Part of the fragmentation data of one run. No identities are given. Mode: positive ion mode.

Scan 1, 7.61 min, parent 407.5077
(360.417 : 100) (361.417 : 23)
(362.346 : 4) (405.462 : 4)

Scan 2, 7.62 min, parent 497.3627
(189.169 : 8) (283.344 : 9)
(427.371 : 10) (435.292 : 19)
(439.418 : 9) (451.537 : 18)
(453.370 : 8) (459.393 : 17)
(477.444 : 47) (478.351 : 56)
(479.347 : 59) (480.428 : 18)
(481.432 : 12) (495.420 : 100)

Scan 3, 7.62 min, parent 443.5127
(111.080 : 12) (185.225 : 13)
(211.270 : 20) (215.233 : 22)
(229.169 : 100) (297.244 : 14)
(339.208 : 24) (357.246 : 22)
(407.369 : 17) (423.449 : 19)
(425.382 : 64) (426.394 : 24)
(427.369 : 13) (441.474 : 49)

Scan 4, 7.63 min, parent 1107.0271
(683.411 : 7) (941.167 : 4)
(985.836 : 11) (986.685 : 7)
(1012.307 : 5) (1070.958 : 5)
(1087.487 : 9) (1089.042 : 10)
(1104.852 : 100)

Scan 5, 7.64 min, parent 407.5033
(360.339 : 100) (361.359 : 23)
(362.440 : 5)

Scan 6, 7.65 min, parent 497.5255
(283.114 : 21) (301.310 : 10)
(435.375 : 9) (439.528 : 12)
(451.429 : 27) (452.439 : 17)
(461.481 : 11) (463.245 : 7)
(477.483 : 42) (478.494 : 35)
(479.461 : 71) (480.576 : 17)
(481.495 : 16) (495.393 : 100)

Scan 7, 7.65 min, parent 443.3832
(129.092 : 12) (185.185 : 29)
(211.144 : 22) (229.284 : 100)
(297.240 : 24) (339.349 : 20)
(357.249 : 24) (407.449 : 20)
(423.452 : 25) (424.381 : 23)
(425.364 : 54) (426.424 : 24)
(427.400 : 13) (441.457 : 70)

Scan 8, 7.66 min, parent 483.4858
(175.130 : 11) (233.234 : 11)
(291.284 : 10) (423.457 : 5)
(425.286 : 7) (439.311 : 5)
(447.254 : 7) (449.342 : 6)
(463.510 : 23) (464.310 : 10)
(465.317 : 32) (466.348 : 16)
(467.419 : 10) (481.431 : 100)

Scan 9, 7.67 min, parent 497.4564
(283.190 : 13) (345.416 : 13)
(413.475 : 11) (435.386 : 17)
(437.469 : 12) (451.553 : 47)
(452.530 : 16) (459.455 : 15)
(461.193 : 12) (477.448 : 29)
(478.520 : 59) (479.434 : 92)
(480.431 : 47) (495.497 : 100)

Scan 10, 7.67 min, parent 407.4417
(360.367 : 100) (361.430 : 27)

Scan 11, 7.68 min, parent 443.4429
(185.086 : 31) (211.182 : 24)
(215.172 : 26) (229.151 : 77)
(247.288 : 12) (339.207 : 36)
(357.184 : 24) (407.395 : 15)
(423.351 : 15) (424.505 : 21)
(425.452 : 100) (426.477 : 20)
(427.522 : 13) (441.448 : 67)

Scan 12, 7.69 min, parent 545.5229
(225.244 : 6) (315.303 : 5)
(329.341 : 5) (333.228 : 5)
(385.409 : 15) (469.502 : 7)
(475.422 : 6) (509.410 : 36)
(510.533 : 7) (525.495 : 7)
(527.398 : 100) (528.493 : 32)
(529.542 : 6) (543.457 : 27)

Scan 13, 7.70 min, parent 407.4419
(360.423 : 100) (361.442 : 23)

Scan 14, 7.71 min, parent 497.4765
(283.304 : 10) (429.320 : 15)
(435.417 : 12) (437.390 : 17)
(451.478 : 35) (452.811 : 14)
(459.388 : 6) (461.235 : 13)
(477.334 : 32) (478.466 : 53)
(479.389 : 64) (480.354 : 36)
(481.376 : 25) (495.499 : 100)

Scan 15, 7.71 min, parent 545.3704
(357.295 : 6) (385.348 : 11)
(387.442 : 6) (475.447 : 11)
(485.426 : 9) (487.426 : 6)
(491.530 : 6) (500.547 : 7)
(509.421 : 32) (510.515 : 11)
(525.406 : 11) (527.435 : 100)
(528.573 : 23) (543.436 : 14)

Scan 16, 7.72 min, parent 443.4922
(129.029 : 10) (195.147 : 10)
(211.203 : 9) (215.248 : 10)
(229.277 : 52) (247.254 : 8)
(297.320 : 14) (339.391 : 10)
(407.297 : 11) (423.436 : 14)
(425.207 : 62) (426.307 : 15)
(427.287 : 8) (441.521 : 100)

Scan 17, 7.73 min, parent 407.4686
(360.428 : 100) (361.430 : 22)

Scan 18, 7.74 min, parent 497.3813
(329.278 : 10) (361.078 : 15)
(429.345 : 25) (435.476 : 10)
(437.293 : 22) (451.440 : 40)
(461.406 : 14) (463.281 : 12)
(477.416 : 64) (478.398 : 84)
(479.414 : 100) (480.570 : 35)
(481.425 : 20) (495.328 : 93)

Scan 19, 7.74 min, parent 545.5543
(141.183 : 7) (293.279 : 6)
(329.287 : 9) (333.415 : 9)
(357.295 : 7) (371.408 : 8)
(385.417 : 19) (475.388 : 10)
(509.353 : 39) (510.494 : 13)
(525.539 : 6) (527.377 : 100)
(528.463 : 23) (543.474 : 20)

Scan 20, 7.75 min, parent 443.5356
(195.106 : 25) (211.148 : 28)
(215.222 : 26) (229.182 : 100)
(297.365 : 20) (339.249 : 42)
(357.183 : 24) (407.410 : 19)
(423.457 : 20) (424.749 : 52)
(425.472 : 94) (426.399 : 30)
(427.299 : 23) (441.486 : 67)

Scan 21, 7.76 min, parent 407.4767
(360.348 : 100) (361.362 : 27)

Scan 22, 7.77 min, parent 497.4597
(283.208 : 14) (429.480 : 11)
(435.405 : 14) (437.405 : 17)
(451.394 : 25) (452.399 : 10)
(459.429 : 13) (463.129 : 9)
(477.361 : 31) (478.407 : 61)
(479.365 : 72) (480.504 : 19)
(481.350 : 11) (495.422 : 100)

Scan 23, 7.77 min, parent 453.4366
(223.274 : 6) (225.217 : 10)
(253.315 : 5) (267.229 : 6)
(275.307 : 6) (293.292 : 10)
(399.290 : 8) (417.284 : 50)
(418.371 : 8) (433.377 : 6)
(434.749 : 16) (435.443 : 100)
(436.377 : 18) (451.387 : 19)

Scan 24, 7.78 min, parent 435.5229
(209.156 : 11) (223.268 : 6)
(239.263 : 7) (293.275 : 7)
(295.370 : 11) (319.322 : 9)
(388.360 : 9) (389.237 : 10)
(399.390 : 9) (415.402 : 6)
(417.350 : 100) (418.480 : 29)
(419.420 : 8) (433.376 : 14)

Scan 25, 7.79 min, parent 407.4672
(360.418 : 100)

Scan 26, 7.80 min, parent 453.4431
(207.171 : 5) (209.170 : 8)
(225.284 : 6) (275.286 : 6)
(293.352 : 10) (321.339 : 6)
(361.324 : 5) (399.452 : 9)
(417.418 : 52) (418.460 : 8)
(434.787 : 18) (435.397 : 100)
(436.438 : 25) (451.466 : 13)

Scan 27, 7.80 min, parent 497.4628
(283.308 : 21) (437.382 : 14)
(439.389 : 9) (451.047 : 10)
(451.688 : 21) (452.486 : 13)
(459.384 : 9) (463.472 : 12)
(477.389 : 25) (478.363 : 80)
(479.426 : 93) (480.565 : 31)
(481.402 : 12) (495.511 : 100)

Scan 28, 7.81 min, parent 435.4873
(209.243 : 12) (239.235 : 9)
(277.336 : 8) (279.080 : 8)
(293.365 : 7) (295.357 : 10)
(319.347 : 8) (361.316 : 11)
(388.349 : 10) (399.395 : 9)
(415.361 : 7) (417.351 : 100)
(418.351 : 27) (433.345 : 10)

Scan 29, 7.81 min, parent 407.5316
(210.095 : 11) (273.204 : 13)
(321.292 : 12) (325.294 : 11)
(345.401 : 11) (349.365 : 14)
(363.319 : 23) (371.339 : 27)
(387.340 : 34) (388.283 : 17)
(389.257 : 92) (390.314 : 49)
(391.473 : 67) (405.426 : 100)

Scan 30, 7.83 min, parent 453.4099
(209.165 : 9) (241.258 : 5)
(275.334 : 4) (279.256 : 5)
(293.192 : 10) (297.160 : 4)
(319.334 : 5) (359.424 : 5)
(399.372 : 7) (417.356 : 45)
(418.435 : 4) (435.346 : 100)
(436.400 : 18) (451.360 : 11)

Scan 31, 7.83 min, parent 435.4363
(209.148 : 14) (223.208 : 7)
(225.196 : 6) (239.267 : 10)
(277.267 : 8) (295.220 : 11)
(319.348 : 12) (321.322 : 7)
(361.364 : 8) (399.329 : 10)
(415.359 : 7) (417.367 : 100)
(418.368 : 27) (433.405 : 7)

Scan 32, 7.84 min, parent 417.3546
(203.247 : 20) (209.176 : 28)
(227.271 : 21) (239.182 : 19)
(255.209 : 18) (267.270 : 24)
(279.262 : 21) (281.281 : 20)
(321.355 : 28) (333.316 : 25)
(389.379 : 17) (397.291 : 24)
(399.397 : 100) (400.424 : 27)

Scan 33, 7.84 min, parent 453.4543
(209.230 : 6) (223.207 : 5)
(267.118 : 4) (275.226 : 5)
(279.192 : 5) (293.259 : 9)
(321.247 : 4) (377.400 : 4)
(399.427 : 8) (417.344 : 44)
(418.459 : 6) (435.298 : 100)
(436.327 : 22) (451.437 : 9)

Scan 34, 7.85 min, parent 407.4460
(360.390 : 100) (361.367 : 24)

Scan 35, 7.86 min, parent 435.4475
(209.174 : 16) (225.217 : 8)
(227.130 : 7) (239.230 : 8)
(267.301 : 7) (277.310 : 7)
(295.349 : 12) (361.380 : 8)
(388.430 : 9) (389.373 : 7)
(399.386 : 10) (417.392 : 100)
(418.436 : 24) (433.387 : 9)

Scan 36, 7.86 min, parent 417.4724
(147.128 : 17) (225.266 : 18)
(229.046 : 19) (241.076 : 18)
(255.216 : 17) (269.258 : 17)
(293.273 : 20) (321.362 : 31)
(333.350 : 36) (361.306 : 32)
(397.363 : 20) (399.392 : 100)
(400.463 : 30) (415.433 : 29)

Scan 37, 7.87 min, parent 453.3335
(223.279 : 5) (225.151 : 7)
(241.278 : 4) (293.267 : 8)
(319.360 : 5) (321.276 : 5)
(361.358 : 4) (399.290 : 9)
(417.364 : 44) (418.391 : 5)
(435.387 : 100) (436.481 : 21)
(451.346 : 8)

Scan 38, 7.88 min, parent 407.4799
(360.395 : 100) (361.359 : 25)

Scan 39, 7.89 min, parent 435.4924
(209.131 : 15) (223.237 : 7)
(225.246 : 7) (239.271 : 7)
(267.249 : 8) (293.212 : 9)
(295.262 : 12) (319.344 : 12)
(361.266 : 11) (389.405 : 8)
(399.403 : 12) (417.393 : 100)
(418.460 : 26) (433.374 : 17)

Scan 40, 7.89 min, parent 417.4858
(197.184 : 18) (209.182 : 23)
(225.184 : 25) (227.274 : 23)
(255.211 : 19) (267.290 : 26)
(281.288 : 23) (293.165 : 22)
(307.381 : 21) (321.397 : 25)
(333.308 : 27) (399.367 : 100)
(400.438 : 20) (415.408 : 28)

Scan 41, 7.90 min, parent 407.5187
(360.345 : 100) (361.447 : 25)

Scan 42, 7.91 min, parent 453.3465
(209.195 : 4) (223.246 : 5)
(241.224 : 5) (275.270 : 6)
(293.282 : 7) (319.312 : 5)
(377.419 : 5) (399.414 : 8)
(417.376 : 45) (433.387 : 5)
(435.268 : 100) (436.448 : 23)
(451.509 : 9)

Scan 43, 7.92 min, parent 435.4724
(209.201 : 15) (225.268 : 8)
(239.250 : 8) (279.343 : 8)
(293.338 : 8) (295.294 : 12)
(319.361 : 12) (361.416 : 11)
(389.420 : 7) (399.426 : 14)
(417.265 : 100) (418.368 : 32)
(419.446 : 6) (433.410 : 15)

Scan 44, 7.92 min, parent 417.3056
(210.244 : 20) (227.227 : 19)
(269.334 : 21) (277.296 : 17)
(293.326 : 20) (321.190 : 39)
(333.353 : 26) (361.309 : 17)
(389.461 : 19) (397.290 : 18)
(398.436 : 18) (399.328 : 100)
(400.391 : 34) (415.426 : 19)

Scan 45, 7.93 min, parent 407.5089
(360.337 : 100) (361.396 : 24)

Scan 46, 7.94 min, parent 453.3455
(223.175 : 5) (225.192 : 8)
(241.274 : 5) (293.222 : 10)
(321.363 : 6) (377.393 : 5)
(399.456 : 8) (417.372 : 42)
(418.482 : 8) (435.289 : 100)
(436.346 : 23) (451.423 : 10)

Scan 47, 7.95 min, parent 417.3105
(199.168 : 26) (209.204 : 27)
(225.195 : 25) (239.172 : 22)
(255.294 : 22) (265.324 : 20)
(267.310 : 23) (293.155 : 26)
(321.325 : 41) (389.435 : 25)
(397.416 : 23) (399.349 : 100)
(400.422 : 31) (415.314 : 38)

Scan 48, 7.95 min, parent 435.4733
(163.120 : 7) (209.179 : 15)
(225.273 : 8) (239.263 : 7)
(293.191 : 8) (295.299 : 9)
(321.401 : 8) (361.426 : 9)
(388.476 : 11) (399.366 : 13)
(417.300 : 100) (418.390 : 24)
(419.451 : 6) (433.390 : 14)

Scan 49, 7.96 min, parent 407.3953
(360.400 : 100) (361.423 : 21)

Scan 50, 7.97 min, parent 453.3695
(141.166 : 5) (221.240 : 5)
(223.231 : 7) (225.224 : 9)
(241.238 : 6) (275.177 : 4)
(279.249 : 5) (293.363 : 9)
(399.454 : 8) (417.354 : 47)
(433.457 : 4) (435.359 : 100)
(436.357 : 24) (451.418 : 12)

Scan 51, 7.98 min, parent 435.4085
(209.196 : 19) (239.248 : 10)
(277.247 : 8) (293.341 : 8)
(295.330 : 11) (319.324 : 10)
(361.345 : 12) (388.470 : 13)
(399.400 : 11) (415.299 : 8)
(417.262 : 100) (418.316 : 28)
(419.267 : 8) (433.418 : 24)

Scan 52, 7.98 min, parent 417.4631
(201.150 : 15) (209.249 : 17)
(213.231 : 18) (267.335 : 15)
(281.304 : 16) (293.346 : 15)
(321.269 : 25) (333.399 : 21)
(347.410 : 15) (361.409 : 18)
(398.262 : 14) (399.357 : 100)
(400.437 : 23) (415.400 : 34)

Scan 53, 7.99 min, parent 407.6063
(360.404 : 100) (361.398 : 28)

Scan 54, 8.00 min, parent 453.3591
(209.173 : 6) (223.280 : 7)
(241.225 : 7) (293.261 : 8)
(361.384 : 5) (399.354 : 7)
(417.416 : 44) (418.460 : 8)
(433.324 : 5) (435.321 : 100)
(436.409 : 26) (451.383 : 20)

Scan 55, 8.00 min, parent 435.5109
(209.189 : 9) (223.259 : 9)
(225.215 : 9) (239.197 : 8)
(293.237 : 9) (295.325 : 10)
(319.341 : 8) (361.318 : 8)
(388.405 : 15) (389.337 : 9)
(399.425 : 12) (417.318 : 100)
(418.389 : 21) (433.292 : 17)

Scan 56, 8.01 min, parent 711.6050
(397.354 : 12) (406.395 : 19)
(495.522 : 12) (649.504 : 16)
(651.655 : 16) (652.753 : 12)
(665.093 : 13) (674.559 : 28)
(691.517 : 13) (692.278 : 53)
(693.479 : 50) (694.489 : 32)
(695.447 : 31) (709.642 : 100)

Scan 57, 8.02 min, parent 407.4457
(360.386 : 100) (361.368 : 23)

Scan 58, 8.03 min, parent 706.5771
(671.536 : 100) (672.606 : 32)
(688.763 : 4) (689.452 : 42)
(690.419 : 17)

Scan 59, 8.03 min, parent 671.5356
(215.170 : 9) (229.176 : 74)
(230.143 : 8) (429.470 : 19)
(443.363 : 79) (444.306 : 21)
(457.303 : 100) (458.372 : 24)
(475.184 : 11) (511.585 : 10)
(568.544 : 7) (571.573 : 10)
(585.464 : 15) (586.550 : 9)

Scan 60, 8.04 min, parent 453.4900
(141.122 : 6) (223.102 : 8)
(225.070 : 9) (227.265 : 6)
(269.314 : 5) (293.297 : 6)
(321.324 : 5) (399.428 : 7)
(417.322 : 37) (418.358 : 9)
(435.305 : 100) (436.375 : 32)
(437.365 : 4) (451.408 : 19)

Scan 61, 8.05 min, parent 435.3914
(177.038 : 5) (209.193 : 12)
(225.203 : 5) (239.180 : 12)
(293.284 : 6) (295.265 : 12)
(319.337 : 10) (377.362 : 8)
(399.467 : 9) (415.266 : 11)
(417.257 : 100) (418.499 : 25)
(419.477 : 6) (433.363 : 15)

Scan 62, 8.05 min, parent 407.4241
(239.169 : 5) (361.399 : 100)
(389.294 : 8) (390.404 : 4)
(391.241 : 5) (405.344 : 7)

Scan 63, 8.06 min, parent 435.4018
(223.260 : 7) (225.243 : 6)
(239.142 : 11) (277.275 : 10)
(295.266 : 11) (319.376 : 7)
(388.474 : 29) (389.290 : 13)
(399.334 : 8) (415.367 : 10)
(416.276 : 6) (417.325 : 100)
(418.342 : 22) (433.438 : 23)

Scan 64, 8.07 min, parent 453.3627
(141.187 : 5) (223.092 : 5)
(225.268 : 8) (279.177 : 5)
(293.329 : 6) (295.247 : 6)
(319.238 : 6) (417.422 : 31)
(418.467 : 6) (433.512 : 9)
(435.236 : 100) (436.357 : 28)
(437.410 : 5) (451.405 : 20)

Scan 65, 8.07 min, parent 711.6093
(368.414 : 17) (649.680 : 14)
(650.589 : 10) (664.847 : 9)
(665.637 : 14) (673.712 : 12)
(674.598 : 35) (675.473 : 13)
(691.521 : 12) (692.619 : 55)
(693.418 : 41) (694.538 : 28)
(695.368 : 30) (709.535 : 100)

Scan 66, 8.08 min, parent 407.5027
(360.378 : 100) (361.399 : 27)

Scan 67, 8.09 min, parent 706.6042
(443.425 : 4) (671.406 : 100)
(672.463 : 38) (687.613 : 5)
(689.287 : 46) (690.363 : 13)

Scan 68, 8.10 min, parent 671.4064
(229.225 : 100) (230.241 : 15)
(297.330 : 11) (425.272 : 9)
(429.316 : 31) (443.419 : 89)
(444.329 : 22) (457.416 : 100)
(458.357 : 17) (475.100 : 17)
(511.489 : 18) (567.339 : 13)
(571.495 : 19) (585.474 : 22)

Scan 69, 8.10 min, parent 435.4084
(209.266 : 6) (223.141 : 8)
(239.091 : 23) (293.321 : 6)
(295.150 : 6) (359.237 : 8)
(375.196 : 7) (389.272 : 18)
(415.314 : 11) (416.351 : 10)
(417.318 : 100) (418.376 : 21)
(419.348 : 10) (433.460 : 18)

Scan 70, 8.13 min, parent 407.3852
(361.411 : 100) (362.416 : 16)
(389.351 : 4) (391.299 : 5)
(405.344 : 8)

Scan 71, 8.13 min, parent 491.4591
(133.074 : 51) (177.131 : 18)
(221.207 : 7) (239.197 : 100)
(341.326 : 25) (385.381 : 25)
(403.356 : 9) (447.462 : 12)
(457.202 : 7) (471.433 : 8)
(472.721 : 7) (473.393 : 12)
(475.409 : 19) (489.374 : 19)

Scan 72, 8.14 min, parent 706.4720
(647.645 : 4) (671.485 : 100)
(672.513 : 35) (687.572 : 5)
(688.844 : 12) (689.459 : 44)
(690.417 : 12)

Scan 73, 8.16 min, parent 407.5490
(360.445 : 100)

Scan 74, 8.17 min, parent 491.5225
(133.133 : 46) (177.170 : 18)
(221.120 : 8) (239.192 : 100)
(240.234 : 7) (341.322 : 25)
(385.369 : 21) (386.450 : 4)
(403.492 : 7) (447.482 : 9)
(471.338 : 4) (473.447 : 6)
(475.255 : 10) (489.374 : 6)

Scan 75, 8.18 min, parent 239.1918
(89.096 : 25) (133.085 : 100)
(134.138 : 7) (177.228 : 45)

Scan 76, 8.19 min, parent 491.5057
(133.132 : 43) (177.178 : 19)
(221.166 : 7) (239.210 : 100)
(240.295 : 6) (341.210 : 22)
(342.354 : 6) (385.196 : 22)
(386.209 : 5) (403.479 : 7)
(447.532 : 15)

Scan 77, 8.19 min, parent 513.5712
(301.349 : 8) (327.377 : 10)
(359.375 : 6) (417.293 : 5)
(451.446 : 4) (453.322 : 5)
(455.417 : 8) (479.300 : 4)
(493.450 : 12) (494.521 : 36)
(495.515 : 26) (496.426 : 13)
(497.332 : 12) (511.421 : 100)

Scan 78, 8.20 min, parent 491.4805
(133.169 : 52) (177.201 : 20)
(221.278 : 8) (239.186 : 100)
(240.279 : 7) (297.282 : 10)
(341.294 : 26) (342.341 : 5)
(385.332 : 22) (386.400 : 6)
(403.361 : 8) (447.457 : 12)
(475.360 : 6) (489.416 : 5)

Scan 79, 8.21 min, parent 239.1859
(133.086 : 100) (151.104 : 7)
(177.140 : 20) (195.220 : 5)

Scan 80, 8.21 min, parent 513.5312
(301.324 : 7) (327.359 : 7)
(338.418 : 7) (451.357 : 6)
(453.315 : 7) (454.420 : 6)
(455.426 : 6) (477.430 : 7)
(493.445 : 15) (494.502 : 60)
(495.455 : 47) (496.581 : 16)
(497.521 : 5) (511.467 : 100)

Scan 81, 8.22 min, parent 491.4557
(133.114 : 48) (221.207 : 9)
(239.237 : 100) (240.285 : 6)
(341.326 : 28) (385.302 : 20)
(386.378 : 5) (403.413 : 6)
(447.518 : 12)

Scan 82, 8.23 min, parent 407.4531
(360.366 : 100) (361.437 : 24)

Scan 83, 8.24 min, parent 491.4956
(133.152 : 45) (177.175 : 19)
(221.249 : 8) (239.209 : 100)
(240.275 : 9) (341.300 : 28)
(342.405 : 5) (385.280 : 24)
(386.246 : 4) (403.385 : 6)
(447.441 : 11) (475.412 : 5)

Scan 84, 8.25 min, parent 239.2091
(89.020 : 23) (133.141 : 100)
(134.139 : 4) (151.168 : 6)
(177.216 : 30) (195.245 : 6)

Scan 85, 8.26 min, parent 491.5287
(133.119 : 49) (177.117 : 17)
(221.160 : 8) (239.194 : 100)
(240.134 : 10) (341.261 : 24)
(342.358 : 7) (385.306 : 22)
(447.529 : 11)

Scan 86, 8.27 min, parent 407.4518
(360.375 : 100)

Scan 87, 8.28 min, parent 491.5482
(133.101 : 51) (177.214 : 20)
(195.084 : 4) (221.225 : 8)
(239.130 : 100) (240.230 : 9)
(297.334 : 9) (341.233 : 23)
(342.286 : 6) (385.280 : 22)
(386.380 : 4) (403.423 : 6)
(447.507 : 12) (475.359 : 5)

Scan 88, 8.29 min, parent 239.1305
(89.094 : 23) (133.073 : 100)
(151.195 : 8) (177.204 : 34)
(221.196 : 8)

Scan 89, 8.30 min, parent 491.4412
(133.131 : 52) (177.183 : 18)
(195.234 : 6) (221.237 : 10)
(239.187 : 100) (297.345 : 9)
(341.316 : 29) (342.422 : 5)
(385.329 : 27) (386.328 : 5)
(403.432 : 6) (447.420 : 11)

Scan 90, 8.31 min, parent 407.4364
(361.406 : 100) (362.439 : 12)
(389.409 : 5) (405.344 : 7)

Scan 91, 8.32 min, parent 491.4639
(133.086 : 54) (151.154 : 5)
(177.085 : 19) (221.132 : 9)
(239.207 : 100) (240.298 : 7)
(341.250 : 24) (385.250 : 22)
(386.362 : 6) (403.413 : 6)
(447.446 : 9)

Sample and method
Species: Halococcoides cellulosivorans
Mass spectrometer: LTQ XL
Setting: hypersaline lake isolate
Material: archaeal biomass lipid extract
Data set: Lipidome of archaea From Hypersaline Lakes2
Keywords: amylolytic natronoarchaea, sulfur-respiring haloarchaea, hypersaline lakes, lipids, archaea
